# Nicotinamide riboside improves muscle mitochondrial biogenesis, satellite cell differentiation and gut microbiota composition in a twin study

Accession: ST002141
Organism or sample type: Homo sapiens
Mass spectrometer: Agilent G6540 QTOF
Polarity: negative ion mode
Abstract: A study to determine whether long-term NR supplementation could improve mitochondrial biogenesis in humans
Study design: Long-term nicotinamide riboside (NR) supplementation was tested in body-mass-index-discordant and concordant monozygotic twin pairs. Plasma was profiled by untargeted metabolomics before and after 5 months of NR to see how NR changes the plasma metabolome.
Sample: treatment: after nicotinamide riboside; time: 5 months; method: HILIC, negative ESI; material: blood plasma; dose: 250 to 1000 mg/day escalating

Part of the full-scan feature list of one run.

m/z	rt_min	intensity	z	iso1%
628.998	3.75	9.2e2	-	-
687.001	3.75	9.1e2	1	55
757.002	3.75	8.6e2	-	-
708.994	3.75	8.0e2	-	-
416.996	3.76	1.2e3	-	-
256.988	3.76	1.0e3	-	-
677.007	3.76	1.0e3	-	-
602.998	3.76	9.6e2	-	-
608.995	3.76	9.3e2	-	-
633.005	3.76	8.8e2	-	-
464.995	3.76	8.6e2	-	-
528.999	3.77	1.2e3	-	-
302.991	3.77	1.1e3	-	-
304.993	3.77	1.0e3	-	-
527.001	3.77	8.9e2	-	-
516.996	3.78	1.3e3	-	-
388.989	3.78	1.1e3	-	-
420.998	3.78	1.1e3	-	-
627.004	3.78	9.1e2	-	-
630.999	3.78	8.9e2	-	-
119.036	3.78	8.6e2	-	-
675.006	3.78	8.3e2	-	-
777.000	3.78	8.3e2	-	-
574.995	3.78	8.1e2	-	-
354.987	3.79	1.1e3	-	-
414.995	3.79	8.9e2	-	-
526.989	3.79	8.6e2	-	-
682.999	3.80	1.0e3	-	-
506.997	3.80	1.0e3	-	-
338.997	3.80	9.2e2	-	-
707.005	3.80	8.7e2	-	-
476.999	3.81	8.1e2	-	-
568.994	3.82	1.2e3	-	-
368.982	3.82	9.6e2	-	-
250.992	3.82	9.2e2	-	-
370.998	3.82	8.9e2	-	-
456.991	3.83	1.3e3	-	-
604.998	3.83	1.1e3	-	-
602.990	3.83	1.1e3	-	-
342.994	3.83	1.1e3	-	-
651.001	3.83	1.0e3	-	-
252.989	3.83	9.6e2	-	-
637.001	3.83	9.6e2	-	-
258.998	3.83	9.1e2	-	-
472.993	3.84	1.3e3	-	-
655.003	3.84	9.7e2	-	-
587.012	3.84	9.6e2	-	-
394.993	3.84	8.9e2	-	-
811.005	3.84	8.7e2	-	-
224.997	3.84	8.3e2	-	-
554.998	3.85	1.1e3	-	-
468.995	3.85	1.0e3	-	-
262.994	3.85	9.7e2	-	-
1027.008	3.85	8.7e2	-	-
748.995	3.85	8.3e2	-	-
272.995	3.85	8.2e2	-	-
312.991	3.86	9.9e2	-	-
402.995	3.86	9.6e2	-	-
541.002	3.86	8.3e2	-	-
334.996	3.87	1.2e3	-	-
436.998	3.87	1.0e3	-	-
640.995	3.87	9.2e2	-	-
544.993	3.87	8.9e2	-	-
296.994	3.87	8.6e2	-	-
510.999	3.88	1.1e3	-	-
635.002	3.88	1.0e3	-	-
466.999	3.88	1.0e3	-	-
508.993	3.88	1.0e3	-	-
388.996	3.88	9.7e2	-	-
348.993	3.88	9.4e2	-	-
460.996	3.88	8.9e2	-	-
462.998	3.88	8.8e2	-	-
318.989	3.89	1.3e3	-	-
422.999	3.89	1.2e3	-	-
464.999	3.89	1.0e3	-	-
415.002	3.89	9.8e2	-	-
715.004	3.89	8.7e2	-	-
426.990	3.90	1.2e3	-	-
424.992	3.90	1.0e3	-	-
486.996	3.90	1.0e3	-	-
783.003	3.90	9.8e2	-	-
678.996	3.90	9.5e2	-	-
118.993	3.90	9.5e2	-	-
330.991	3.90	8.5e2	-	-
817.006	3.90	8.3e2	-	-
266.988	3.90	8.3e2	-	-
672.998	3.90	8.3e2	-	-
572.998	3.91	1.2e3	-	-
564.995	3.91	9.9e2	-	-
378.995	3.91	9.4e2	-	-
322.994	3.92	1.3e3	-	-
502.998	3.92	1.1e3	-	-
620.999	3.92	1.0e3	-	-
711.006	3.92	9.6e2	-	-
722.995	3.92	9.5e2	-	-
590.995	3.92	9.2e2	-	-
686.997	3.92	8.7e2	-	-
617.001	3.93	1.0e3	-	-
448.997	3.93	1.0e3	-	-
410.993	3.93	8.6e2	-	-
398.998	3.93	8.1e2	-	-
538.997	3.94	1.2e3	-	-
476.992	3.94	9.9e2	-	-
797.009	3.94	9.1e2	-	-
595.001	3.94	9.0e2	-	-
694.997	3.94	8.7e2	-	-
394.989	3.95	1.1e3	-	-
274.995	3.95	1.1e3	-	-
551.001	3.95	1.1e3	-	-
480.992	3.95	1.0e3	-	-
657.002	3.95	9.9e2	-	-
384.994	3.95	9.9e2	-	-
586.999	3.95	9.5e2	-	-
392.990	3.95	9.4e2	-	-
699.005	3.95	8.7e2	-	-
254.991	3.95	8.3e2	-	-
630.997	3.96	1.2e3	-	-
547.000	3.96	1.2e3	-	-
577.004	3.96	1.1e3	-	-
603.000	3.96	9.7e2	-	-
292.988	3.96	9.2e2	-	-
180.990	3.96	9.2e2	-	-
791.006	3.96	8.9e2	-	-
450.997	3.97	1.2e3	-	-
458.991	3.97	1.1e3	-	-
342.987	3.97	9.8e2	-	-
668.997	3.97	8.8e2	-	-
412.995	3.97	8.4e2	-	-
406.996	3.98	1.2e3	-	-
318.990	3.98	1.0e3	-	-
682.994	3.98	1.0e3	-	-
370.999	3.98	1.0e3	-	-
380.994	3.99	1.2e3	-	-
596.999	3.99	1.1e3	-	-
591.001	3.99	1.0e3	-	-
761.001	3.99	8.9e2	-	-
386.989	3.99	8.7e2	-	-
520.988	3.99	8.5e2	-	-
569.000	4.00	1.1e3	-	-
653.003	4.00	9.3e2	-	-
432.993	4.01	1.1e3	-	-
626.996	4.01	1.1e3	-	-
524.992	4.01	1.0e3	-	-
629.002	4.01	1.0e3	-	-
316.991	4.01	9.7e2	-	-
340.998	4.01	9.6e2	-	-
550.997	4.01	9.6e2	-	-
661.002	4.01	9.3e2	-	-
689.001	4.01	8.8e2	-	-
366.995	4.02	1.2e3	-	-
386.995	4.02	1.1e3	-	-
373.002	4.02	9.6e2	-	-
721.006	4.02	9.6e2	-	-
354.994	4.02	9.4e2	-	-
679.007	4.02	9.0e2	-	-
659.010	4.02	8.8e2	-	-
925.011	4.02	8.5e2	-	-
250.993	4.02	8.5e2	-	-
438.997	4.03	1.3e3	-	-
268.985	4.03	1.1e3	-	-
562.999	4.03	1.1e3	-	-
533.001	4.03	1.1e3	-	-
436.995	4.03	1.1e3	-	-
414.996	4.03	1.1e3	-	-
404.997	4.03	9.8e2	-	-
622.995	4.03	9.6e2	-	-
662.998	4.03	9.6e2	-	-
769.006	4.03	9.5e2	-	-
456.998	4.03	9.1e2	-	-
765.003	4.03	8.6e2	-	-
598.997	4.03	8.5e2	1	51
881.007	4.03	8.3e2	-	-
470.998	4.04	1.3e3	-	-
336.989	4.04	1.2e3	-	-
306.997	4.04	1.2e3	-	-
513.000	4.04	1.2e3	-	-
588.996	4.04	1.1e3	-	-
482.998	4.04	1.1e3	-	-
635.006	4.04	1.0e3	-	-
680.998	4.04	1.0e3	-	-
484.998	4.04	9.7e2	-	-
288.992	4.04	9.6e2	-	-
434.993	4.04	9.4e2	-	-
458.997	4.04	9.3e2	-	-
759.005	4.04	9.1e2	-	-
606.999	4.04	9.0e2	-	-
789.005	4.04	8.9e2	-	-
741.001	4.04	8.9e2	-	-
594.990	4.04	8.6e2	-	-
544.994	4.04	8.2e2	-	-
714.995	4.04	8.0e2	-	-
452.995	4.05	1.3e3	-	-
420.994	4.05	1.2e3	-	-
164.072	4.05	1.1e3	-	-
474.993	4.05	1.1e3	-	-
396.996	4.05	1.1e3	-	-
776.999	4.05	1.1e3	-	-
539.000	4.05	1.0e3	-	-
749.004	4.05	1.0e3	-	-
592.999	4.05	9.8e2	-	-
805.009	4.05	8.8e2	1	40
702.998	4.05	8.6e2	-	-
639.003	4.05	8.4e2	-	-
400.995	4.06	1.2e3	-	-
402.998	4.06	1.0e3	-	-
488.996	4.06	1.0e3	-	-
644.997	4.06	1.0e3	-	-
867.006	4.06	9.5e2	-	-
893.007	4.06	8.3e2	-	-
526.994	4.07	1.1e3	-	-
428.997	4.07	9.9e2	-	-
578.997	4.07	9.6e2	-	-
574.999	4.07	9.2e2	-	-
460.991	4.07	8.9e2	-	-
378.998	4.07	8.6e2	-	-
698.995	4.07	8.4e2	-	-
729.002	4.08	9.7e2	-	-
787.001	4.08	9.5e2	-	-
825.005	4.08	8.6e2	-	-
709.011	4.08	8.5e2	-	-
432.998	4.09	1.1e3	-	-
743.005	4.09	9.5e2	-	-
435.001	4.09	9.5e2	-	-
707.008	4.09	9.1e2	-	-
687.005	4.09	9.1e2	-	-
552.994	4.09	8.8e2	-	-
779.005	4.10	8.7e2	-	-
421.001	4.11	1.1e3	-	-
130.993	4.11	9.8e2	-	-
600.997	4.11	9.3e2	-	-
510.997	4.11	9.0e2	-	-
768.998	4.11	8.7e2	-	-
515.001	4.12	1.2e3	-	-
556.996	4.12	1.1e3	-	-
540.993	4.12	1.1e3	-	-
170.944	4.12	9.3e2	-	-
525.001	4.12	8.9e2	-	-
815.010	4.12	8.6e2	-	-
314.994	4.13	1.2e3	-	-
226.995	4.13	1.2e3	-	-
528.998	4.13	1.1e3	-	-
543.000	4.13	1.0e3	-	-
797.002	4.13	9.0e2	-	-
256.987	4.13	8.9e2	-	-
813.005	4.13	8.6e2	-	-
553.001	4.14	1.1e3	-	-
595.002	4.14	1.1e3	-	-
666.999	4.14	1.0e3	-	-
444.991	4.14	1.0e3	-	-
573.004	4.14	1.0e3	-	-
494.993	4.14	1.0e3	-	-
478.996	4.14	9.8e2	-	-
637.002	4.14	9.7e2	-	-
584.997	4.14	9.7e2	-	-
587.005	4.14	9.2e2	-	-
679.000	4.14	8.6e2	-	-
719.012	4.14	8.3e2	-	-
845.004	4.14	8.1e2	-	-
498.999	4.15	1.2e3	-	-
338.998	4.15	1.1e3	-	-
685.003	4.15	9.9e2	-	-
663.008	4.15	9.9e2	-	-
284.998	4.15	9.5e2	-	-
370.995	4.15	9.4e2	-	-
675.000	4.15	9.2e2	-	-
897.003	4.15	8.9e2	-	-
716.996	4.15	8.2e2	-	-
384.994	4.16	1.3e3	-	-
416.998	4.16	1.2e3	-	-
537.001	4.16	1.2e3	-	-
643.005	4.16	1.1e3	-	-
496.997	4.16	1.1e3	-	-
500.995	4.16	1.0e3	-	-
699.002	4.16	1.0e3	-	-
388.996	4.16	9.9e2	-	-
809.006	4.16	9.2e2	-	-
833.013	4.16	8.9e2	-	-
785.006	4.16	8.8e2	-	-
744.998	4.16	8.7e2	-	-
801.008	4.16	8.7e2	-	-
1023.016	4.16	8.5e2	-	-
775.009	4.16	8.3e2	-	-
859.005	4.16	8.2e2	-	-
430.992	4.18	1.1e3	-	-
340.996	4.18	1.0e3	-	-
619.002	4.18	1.0e3	-	-
302.992	4.18	9.3e2	-	-
777.015	4.18	9.1e2	-	-
252.993	4.18	8.7e2	-	-
774.998	4.18	8.7e2	-	-
911.007	4.18	8.5e2	-	-
582.997	4.19	1.1e3	-	-
386.992	4.19	1.1e3	-	-
366.997	4.19	1.0e3	-	-
591.002	4.19	1.0e3	-	-
704.998	4.19	9.9e2	-	-
711.011	4.19	9.7e2	-	-
482.991	4.19	9.6e2	-	-
621.008	4.19	9.5e2	-	-
352.993	4.19	9.4e2	-	-
262.994	4.19	9.3e2	-	-
444.998	4.19	9.3e2	-	-
557.004	4.19	9.2e2	-	-
162.996	4.19	8.6e2	-	-
877.006	4.19	8.6e2	-	-
424.987	4.19	8.2e2	-	-
723.002	4.19	8.2e2	-	-
508.997	4.20	1.2e3	-	-
566.998	4.20	1.2e3	-	-
434.995	4.20	1.1e3	-	-
634.995	4.20	1.0e3	-	-
450.990	4.20	1.0e3	-	-
633.004	4.20	1.0e3	-	-
320.995	4.20	9.5e2	-	-
677.007	4.20	9.3e2	-	-
829.002	4.20	9.1e2	-	-
535.001	4.20	9.0e2	-	-
362.995	4.20	8.8e2	-	-
446.991	4.20	8.7e2	-	-
831.006	4.20	8.6e2	-	-
755.004	4.20	8.3e2	-	-
614.998	4.21	1.2e3	-	-
259.001	4.21	1.1e3	-	-
458.997	4.21	1.0e3	-	-
342.992	4.21	1.0e3	-	-
402.993	4.21	1.0e3	-	-
462.998	4.21	9.7e2	-	-
697.000	4.21	9.4e2	-	-
662.994	4.21	9.2e2	-	-
322.991	4.21	9.2e2	-	-
735.002	4.21	9.0e2	-	-
845.005	4.21	8.8e2	-	-
682.999	4.21	8.8e2	-	-
364.992	4.21	8.8e2	-	-
671.004	4.21	8.4e2	-	-
668.999	4.21	8.3e2	-	-
430.995	4.22	1.3e3	-	-
468.994	4.22	1.2e3	-	-
577.006	4.22	1.1e3	-	-
480.995	4.22	1.1e3	-	-
564.999	4.22	1.1e3	-	-
607.002	4.22	1.1e3	-	-
456.992	4.22	1.0e3	-	-
488.995	4.22	1.0e3	-	-
819.009	4.22	1.0e3	-	-
333.001	4.22	9.6e2	-	-
460.998	4.22	9.5e2	-	-
580.999	4.22	9.4e2	-	-
274.996	4.22	8.9e2	-	-
344.989	4.23	1.2e3	-	-
610.996	4.23	1.1e3	-	-
544.997	4.23	1.1e3	-	-
486.999	4.23	1.0e3	-	-
426.997	4.23	9.9e2	-	-
467.000	4.23	9.7e2	-	-
776.999	4.23	9.7e2	-	-
719.001	4.23	9.5e2	-	-
652.997	4.23	8.9e2	-	-
791.002	4.23	8.4e2	-	-
641.000	4.24	1.0e3	-	-
612.998	4.24	9.5e2	-	-
627.004	4.24	9.4e2	-	-
625.001	4.24	9.2e2	-	-
342.986	4.24	8.9e2	-	-
278.991	4.24	8.2e2	-	-
470.993	4.25	1.3e3	-	-
505.000	4.25	1.0e3	-	-
593.001	4.25	9.7e2	-	-
428.992	4.25	9.5e2	-	-
558.996	4.25	9.0e2	-	-
550.990	4.25	8.3e2	-	-
694.994	4.25	8.1e2	-	-
432.994	4.26	1.1e3	-	-
396.991	4.27	1.0e3	-	-
524.997	4.27	9.3e2	-	-
492.995	4.27	9.0e2	-	-
406.995	4.28	1.1e3	-	-
378.995	4.28	9.6e2	-	-
587.002	4.28	9.5e2	-	-
468.992	4.29	1.1e3	-	-
354.993	4.29	1.1e3	-	-
389.001	4.29	9.7e2	-	-
522.989	4.29	8.3e2	-	-
781.001	4.30	1.1e3	-	-
412.993	4.30	9.5e2	-	-
348.995	4.30	9.3e2	-	-
476.995	4.31	1.1e3	-	-
236.984	4.31	9.6e2	-	-
628.998	4.31	9.6e2	-	-
733.003	4.31	9.1e2	-	-
562.995	4.31	9.0e2	-	-
322.994	4.32	1.0e3	-	-
494.989	4.32	9.7e2	-	-
693.001	4.32	8.6e2	-	-
686.995	4.32	8.3e2	-	-
490.995	4.33	1.2e3	-	-
314.990	4.33	1.2e3	-	-
360.993	4.33	1.0e3	-	-
456.988	4.33	9.0e2	-	-
546.999	4.33	8.3e2	-	-
